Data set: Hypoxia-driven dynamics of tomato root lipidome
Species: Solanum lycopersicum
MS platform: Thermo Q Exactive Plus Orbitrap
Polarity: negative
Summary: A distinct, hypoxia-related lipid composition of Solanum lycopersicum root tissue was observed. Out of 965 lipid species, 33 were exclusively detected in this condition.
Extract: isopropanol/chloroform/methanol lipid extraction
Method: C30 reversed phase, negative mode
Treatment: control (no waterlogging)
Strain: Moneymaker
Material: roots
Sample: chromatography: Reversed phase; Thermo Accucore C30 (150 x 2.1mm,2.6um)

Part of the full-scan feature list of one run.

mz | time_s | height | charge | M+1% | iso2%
294.9501 | 1230 | 7.1e4 | - | - | -
180.9722 | 1230 | 6.5e4 | - | - | -
142.9277 | 1231 | 3.9e5 | - | - | -
160.9172 | 1231 | 2.2e5 | - | - | -
219.8780 | 1231 | 2.2e5 | - | - | -
213.9100 | 1231 | 1.8e5 | - | - | -
101.9226 | 1231 | 7.9e4 | - | - | -
160.8915 | 1231 | 7.1e4 | - | - | -
159.8927 | 1231 | 6.9e4 | - | - | -
188.8869 | 1231 | 6.5e4 | - | - | -
133.9222 | 1232 | 3.8e5 | - | - | -
216.8790 | 1232 | 1.9e5 | - | - | -
221.8782 | 1232 | 1.2e5 | - | - | -
259.9005 | 1232 | 9.8e4 | - | - | -
134.9205 | 1232 | 9.2e4 | - | - | -
115.9235 | 1232 | 7.1e4 | - | - | -
118.9351 | 1232 | 8.8e4 | 1 | 14 | -
190.8874 | 1233 | 8.6e4 | - | - | -
112.9448 | 1234 | 1.6e5 | - | - | -
218.8773 | 1234 | 1.0e5 | - | - | -
158.9896 | 1234 | 9.8e4 | - | - | -
220.8769 | 1234 | 2.0e5 | - | - | -
158.9674 | 1234 | 6.4e4 | - | - | -
113.0225 | 1235 | 2.3e5 | - | - | -
224.8797 | 1235 | 1.2e5 | - | - | -
162.8923 | 1235 | 9.4e4 | - | - | -
197.9623 | 1235 | 8.4e4 | - | - | -
160.9343 | 1235 | 6.6e4 | - | - | -
913.6733 | 1236 | 1.3e5 | 1 | 36 | -
113.0234 | 1237 | 2.0e5 | - | - | -
134.8935 | 1237 | 2.1e5 | - | - | -
884.6382 | 1237 | 1.2e5 | 1 | 72 | 27
113.9248 | 1238 | 3.7e5 | - | - | -
912.6696 | 1238 | 2.0e5 | - | - | -
112.9808 | 1238 | 1.6e5 | - | - | -
117.9176 | 1239 | 2.3e5 | - | - | -
157.0495 | 1239 | 6.8e4 | - | - | -
112.9801 | 1240 | 1.7e5 | - | - | -
142.9277 | 1241 | 3.0e5 | - | - | -
112.9455 | 1241 | 1.8e5 | - | - | -
